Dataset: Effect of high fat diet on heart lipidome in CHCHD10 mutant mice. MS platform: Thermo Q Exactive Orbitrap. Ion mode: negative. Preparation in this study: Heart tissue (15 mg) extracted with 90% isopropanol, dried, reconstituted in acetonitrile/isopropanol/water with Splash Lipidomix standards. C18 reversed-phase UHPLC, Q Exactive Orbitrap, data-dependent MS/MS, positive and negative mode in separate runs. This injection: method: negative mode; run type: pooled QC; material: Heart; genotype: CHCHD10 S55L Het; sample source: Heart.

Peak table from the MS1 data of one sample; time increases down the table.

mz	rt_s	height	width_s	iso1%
1516.012	1059	3.0e5	6	-
1553.064	1059	2.9e5	9	-
933.447	1059	2.6e5	14	-
279.232	1059	1.4e5	18	-
1456.038	1061	7.3e5	11	99
311.168	1061	5.9e5	21	-
858.525	1061	4.4e5	12	-
747.427	1061	4.0e5	11	-
830.476	1061	3.2e5	9	-
1510.024	1061	2.8e5	11	-
570.466	1061	2.6e5	11	-
232.364	1061	1.0e5	9	-
232.369	1061	1.0e5	9	-
846.437	1062	6.4e5	11	69
1538.059	1062	4.5e5	9	-
1560.064	1062	4.2e5	6	125
831.482	1062	2.9e5	11	-
746.980	1062	2.2e5	11	-
854.552	1062	1.9e5	9	-
791.592	1064	4.3e5	11	-
880.569	1064	3.0e5	15	-
236.105	1064	1.2e5	21	-
1539.062	1067	3.6e5	15	-
1540.109	1068	4.7e5	8	-
872.453	1068	4.4e5	9	62
771.964	1068	2.5e5	6	-
327.233	1068	2.0e5	23	-
856.493	1068	2.0e5	9	-
952.590	1070	6.4e5	9	59
875.565	1070	3.8e5	11	-
824.547	1070	3.8e5	9	-
1556.102	1070	3.7e5	11	122
845.568	1070	2.1e5	9	-
848.582	1071	4.8e5	9	-
823.550	1071	4.2e5	5	-
897.588	1071	3.5e5	17	-
1574.114	1073	9.6e5	16	101
904.608	1073	9.5e5	12	70
864.613	1073	6.3e5	13	73
752.525	1073	3.1e5	4	-
800.553	1074	6.6e5	16	-
825.567	1074	5.4e5	22	-
962.554	1074	4.2e5	6	-
219.651	1076	9.2e5	13	-
879.480	1076	4.3e5	10	-
219.901	1077	4.3e5	11	-
691.001	1077	4.1e5	35	-
878.911	1077	2.4e5	7	-
948.584	1078	8.7e5	16	26
992.569	1078	1.3e5	8	-
820.578	1079	4.5e5	13	-
930.560	1079	3.8e5	11	-
325.184	1079	3.7e5	19	-
956.555	1079	2.3e5	8	-
636.277	1079	1.1e5	8	-
647.466	1080	2.6e5	17	-
219.776	1080	1.9e5	11	-
798.544	1081	9.7e5	11	-
1543.144	1081	7.4e5	7	110
832.513	1081	6.1e5	13	55
1540.069	1083	3.3e5	7	78
963.558	1083	2.5e5	14	-
955.552	1083	2.4e5	6	-
1538.057	1083	1.8e5	5	-
1475.078	1083	1.7e5	5	-
858.527	1084	8.6e5	8	57
734.512	1084	1.3e5	13	-
694.994	1086	2.8e5	17	-
1497.053	1086	2.2e5	8	-
808.511	1086	2.1e5	12	-
1514.054	1087	7.9e5	8	100
1489.045	1087	3.2e5	6	93
1433.071	1087	2.7e5	6	-
1488.044	1087	2.0e5	6	-
702.508	1087	1.9e5	6	-
379.268	1087	1.4e5	10	-
1208.770	1087	1.2e5	11	-
822.439	1088	3.4e5	8	-
906.623	1088	3.3e5	8	-
339.199	1088	3.1e5	11	-
1471.034	1088	2.6e5	5	-
231.931	1088	2.5e5	11	-
852.471	1088	2.4e5	9	-
850.598	1088	1.7e5	8	-
700.500	1088	1.6e5	11	-
561.489	1088	1.2e5	11	-
866.589	1090	6.9e5	11	54
785.509	1090	5.0e5	8	-
1524.091	1090	4.5e5	8	71
1562.076	1090	4.0e5	9	137
801.566	1090	3.7e5	18	-
1295.822	1090	3.3e5	6	-
860.539	1090	3.2e5	8	-
1496.047	1090	3.1e5	9	-
909.598	1090	2.9e5	6	-
723.023	1090	2.7e5	9	-
1551.113	1090	2.1e5	11	-
862.559	1092	7.5e5	14	-
862.598	1092	5.2e5	17	-
1572.123	1092	3.8e5	8	112
672.497	1092	3.7e5	8	-
311.168	1092	3.3e5	16	-
1366.977	1092	2.5e5	53	-
1506.087	1092	2.3e5	9	-
1478.051	1092	1.1e5	6	-
842.594	1093	6.3e5	12	-
934.647	1093	5.1e5	8	52
1237.779	1093	4.2e5	6	74
675.494	1093	2.0e5	15	-
928.592	1095	4.8e5	9	-
1279.826	1095	4.8e5	8	99
1453.109	1095	4.5e5	6	-
901.581	1095	3.1e5	12	-
843.589	1096	9.4e5	12	-
1253.052	1096	9.2e5	9	70
1221.784	1096	7.6e5	11	80
201.147	1096	6.7e5	8	-
822.568	1096	5.9e5	12	-
1598.133	1096	5.7e5	8	64
792.587	1096	3.2e5	6	-
699.496	1096	3.2e5	23	-
1532.105	1098	8.9e5	11	139
765.568	1098	6.5e5	11	48
201.398	1098	2.0e5	9	-
804.639	1099	9.5e5	8	-
1584.135	1099	8.3e5	7	-
864.611	1099	5.0e5	21	-
872.586	1101	8.6e5	12	-
701.513	1101	6.6e5	9	-
213.901	1102	7.5e5	10	-
303.233	1102	1.6e5	23	-
865.615	1104	3.1e5	12	-
593.533	1107	6.9e5	7	-
1521.138	1107	5.1e5	9	-
754.539	1107	4.1e5	13	-
1165.987	1107	3.9e5	17	-
205.410	1107	2.0e5	6	-
311.168	1108	1.8e5	6	-
890.466	1110	9.1e5	7	-
1558.083	1110	8.1e5	6	101
827.628	1110	6.6e5	9	-
853.535	1110	6.6e5	9	-
1247.800	1110	4.4e5	10	-
792.124	1110	4.3e5	7	-
814.596	1110	2.2e5	7	-
327.232	1110	1.5e5	6	-
874.503	1111	5.3e5	7	-
1541.077	1111	4.1e5	10	-
1516.070	1113	6.7e5	12	91
1568.103	1113	5.5e5	6	-
763.533	1113	5.1e5	9	-
1574.138	1116	9.5e5	14	85
1510.119	1116	6.2e5	11	-
1591.170	1117	5.4e5	11	-
829.959	1118	9.6e5	7	-
831.207	1120	9.3e5	7	-
831.466	1120	4.7e5	8	-
1511.125	1120	4.5e5	13	-
207.776	1121	4.3e5	10	-
914.555	1122	5.8e5	13	-
208.152	1122	1.8e5	10	-
1562.144	1123	5.2e5	16	-
882.562	1123	5.0e5	14	-
960.551	1123	4.7e5	3	-
700.528	1125	9.2e5	10	47
794.572	1125	6.9e5	9	59
1277.812	1125	6.8e5	8	70
906.587	1125	6.4e5	7	-
233.154	1125	1.6e5	22	-
1560.137	1127	8.2e5	6	-
762.546	1127	7.7e5	8	50
890.587	1127	6.8e5	8	-
816.518	1127	5.6e5	6	-
868.605	1127	5.2e5	10	-
800.560	1127	5.0e5	8	-
920.601	1127	4.8e5	8	-
840.572	1127	4.5e5	6	-
687.543	1127	3.4e5	7	-
694.995	1127	2.5e5	10	-
779.566	1128	7.0e5	8	-
754.542	1128	5.3e5	6	-
853.647	1128	3.9e5	8	-
784.514	1128	3.4e5	6	-
780.554	1130	6.1e5	9	-
1542.087	1132	9.5e5	6	76
1526.111	1132	3.8e5	14	-
339.199	1132	2.4e5	6	-
1556.063	1133	6.9e5	10	89
864.515	1133	2.9e5	12	-
765.993	1134	9.7e5	13	41
829.534	1134	8.8e5	17	-
870.577	1134	5.3e5	13	76
866.466	1134	4.6e5	13	-
216.217	1134	4.0e5	12	-
215.463	1134	1.1e5	13	-
866.622	1136	6.6e5	12	-
1527.118	1136	4.2e5	14	-
897.596	1136	3.6e5	14	-
216.211	1136	2.2e5	12	-
283.264	1136	1.8e5	15	-
215.468	1136	1.3e5	12	-
915.598	1137	6.5e5	9	77
896.497	1137	5.3e5	15	-
303.233	1137	5.2e5	10	-
850.502	1137	4.7e5	15	-
772.593	1140	5.5e5	9	-
846.577	1142	9.0e5	12	-
856.521	1142	5.6e5	6	-
873.599	1142	5.5e5	9	-
1540.133	1142	4.8e5	8	96
747.517	1142	2.3e5	8	-
764.525	1142	2.1e5	20	-
214.155	1142	1.2e5	9	-
796.583	1144	6.8e5	11	-
898.582	1144	4.7e5	6	74
1584.933	1144	4.2e5	6	103
860.543	1144	3.1e5	6	-
756.553	1145	4.7e5	11	56
864.574	1147	2.3e5	7	-
740.526	1147	2.1e5	7	-
826.500	1148	4.8e5	15	-
872.498	1148	4.4e5	4	63
873.672	1148	3.5e5	9	-
840.513	1148	3.1e5	9	-
1586.150	1150	3.9e5	12	136
279.232	1150	3.0e5	11	-
235.867	1150	1.7e5	9	-
1312.056	1151	9.8e5	6	93
536.503	1151	8.5e5	11	39
1508.065	1151	4.8e5	11	101
339.200	1151	4.3e5	29	-
842.466	1151	4.3e5	12	-
1548.101	1151	3.6e5	8	-
1566.088	1151	3.0e5	14	-
235.873	1151	1.7e5	9	-
1558.919	1153	5.1e5	8	74
1540.071	1153	4.3e5	9	-
650.499	1153	4.1e5	12	34
773.978	1153	4.0e5	8	-
1503.109	1153	1.7e5	11	-
210.388	1153	1.1e5	8	-
1465.969	1154	7.0e5	237	-
712.528	1154	6.1e5	11	-
806.538	1154	4.1e5	14	-
774.449	1156	7.0e5	11	-
1567.091	1156	2.6e5	8	-
1560.134	1157	7.5e5	12	92
837.539	1157	5.7e5	9	-
818.532	1157	5.3e5	12	45
1580.162	1159	9.2e5	17	111
835.532	1159	3.9e5	9	-
1588.155	1159	3.6e5	9	-
676.513	1159	2.5e5	8	-
866.628	1160	9.7e5	9	53
804.579	1160	9.6e5	20	-
950.609	1160	7.8e5	9	56
872.595	1160	7.0e5	11	60
1159.719	1160	5.3e5	14	90
822.603	1160	4.0e5	8	-
562.520	1160	3.8e5	11	-
1209.735	1162	8.8e5	12	68
473.282	1162	2.4e5	9	-
1265.810	1163	6.5e5	11	66
1592.167	1163	3.1e5	8	-
1356.082	1163	2.6e5	8	-
847.579	1163	2.4e5	12	-
803.573	1163	2.3e5	24	-
855.551	1165	8.4e5	9	33
1578.147	1165	8.3e5	9	95
1174.291	1165	5.9e5	8	100
1173.288	1165	4.4e5	8	-
805.581	1165	4.2e5	18	-
876.517	1165	4.0e5	9	66
899.614	1165	3.3e5	12	-
890.533	1165	2.8e5	11	-
701.512	1165	2.7e5	8	-
1177.290	1165	2.4e5	8	-
892.482	1165	2.3e5	11	-
924.597	1165	2.0e5	11	-
792.961	1165	1.8e5	8	-
922.512	1166	4.4e5	8	-
1539.113	1166	4.0e5	12	-
1584.099	1166	3.3e5	8	94
979.638	1166	2.4e5	8	-
1547.122	1168	7.7e5	12	69
1281.843	1168	3.8e5	9	81
891.598	1169	7.8e5	12	58
1512.102	1169	4.5e5	4	-
231.931	1169	3.3e5	18	-
664.309	1169	2.1e5	6	-
836.543	1171	8.5e5	12	-
325.184	1171	3.8e5	23	-
885.548	1171	2.1e5	15	-
816.611	1172	9.8e5	11	44
864.611	1172	7.5e5	9	42
1207.716	1172	6.5e5	9	96
634.881	1172	1.7e5	9	-
236.105	1172	1.5e5	23	-
309.171	1172	1.2e5	8	-
1520.104	1174	9.2e5	8	102
1494.090	1174	6.2e5	8	84
1518.087	1174	5.4e5	6	-
813.540	1174	4.9e5	6	-
1526.092	1174	3.9e5	6	64
736.571	1174	3.3e5	6	-
894.623	1174	3.2e5	6	-
297.153	1174	9.2e4	21	-
303.232	1174	8.4e4	15	-
962.679	1175	9.5e5	9	51
870.622	1175	5.5e5	8	-
1452.079	1175	5.5e5	8	87
844.546	1175	5.4e5	17	-
874.577	1175	4.3e5	8	-
802.575	1175	3.9e5	17	-
747.519	1175	8.7e4	8	-
1530.138	1177	7.3e5	15	95
1554.144	1177	6.8e5	14	104
1581.165	1177	6.2e5	15	-
1381.856	1177	4.3e5	14	90
1365.976	1179	9.4e5	510	-
1562.146	1179	5.8e5	8	78
833.247	1180	5.0e5	9	-
208.405	1180	4.7e5	12	-
831.991	1180	4.2e5	9	-
909.642	1180	4.1e5	26	-
916.570	1180	3.0e5	14	73
208.280	1180	1.3e5	10	-
729.545	1181	3.0e5	10	-
281.248	1181	8.8e4	20	-
793.599	1183	7.9e5	10	-
1509.172	1183	3.5e5	14	140
884.577	1183	3.2e5	7	-
1532.150	1183	2.2e5	15	-
908.638	1184	9.2e5	26	-
871.615	1184	9.1e5	12	37
1355.841	1184	5.9e5	12	96
820.618	1184	5.5e5	17	-
1165.989	1184	5.1e5	62	-
1235.748	1184	4.8e5	24	87
962.567	1184	2.9e5	12	-
200.910	1184	9.4e4	6	-
923.645	1186	3.4e5	6	78
1213.757	1187	8.0e5	12	31
878.590	1187	1.9e5	11	-
1553.201	1189	5.9e5	9	91
804.583	1189	3.1e5	8	-
821.621	1189	2.8e5	15	-
1537.202	1189	1.9e5	12	-
1514.152	1191	7.3e5	12	96
1523.123	1191	6.9e5	8	-
875.613	1191	6.6e5	18	-
1590.149	1191	4.8e5	8	-
769.620	1191	4.8e5	11	55
1332.101	1191	3.1e5	9	23
1574.146	1191	2.8e5	4	-
1485.175	1191	2.6e5	11	88
1548.133	1191	2.0e5	8	-
848.596	1192	6.9e5	15	-
866.592	1192	5.0e5	15	48
1511.189	1192	3.0e5	9	56
799.604	1192	2.8e5	11	-
1454.096	1192	2.6e5	8	-
586.497	1192	2.2e5	9	-
857.568	1192	1.7e5	9	-
796.545	1192	1.4e5	14	-
1263.072	1194	4.5e5	8	75
836.543	1194	3.3e5	12	59
819.616	1194	3.1e5	14	-
798.601	1194	2.6e5	18	-
1331.097	1194	2.1e5	8	-
581.154	1194	1.2e5	8	-
1279.826	1195	9.3e5	11	74
613.516	1195	5.0e5	14	37
866.628	1195	4.9e5	18	51
876.616	1195	3.5e5	15	-
842.629	1195	2.2e5	14	57
722.605	1195	2.0e5	8	32
760.567	1195	1.8e5	9	-
869.610	1195	1.5e5	12	54
879.596	1195	1.3e5	15	-
1065.994	1195	1.2e5	9	-
746.513	1195	1.1e5	9	-
897.633	1197	6.6e5	14	49
628.552	1197	5.1e5	14	46
896.639	1197	3.4e5	9	-
535.520	1197	3.3e5	9	53
681.521	1197	1.0e5	15	-
847.697	1197	9.5e4	11	-
380.270	1197	9.0e4	8	-
587.501	1197	8.3e4	8	-
722.550	1198	4.5e5	9	40
805.581	1198	2.4e5	22	-
898.581	1198	1.4e5	30	-
609.528	1198	9.0e4	14	-
825.605	1200	6.9e5	9	69
1564.163	1200	3.9e5	11	87
810.528	1200	3.5e5	31	49
645.542	1200	2.3e5	9	39
860.544	1200	2.1e5	21	-
912.535	1200	1.9e5	9	-
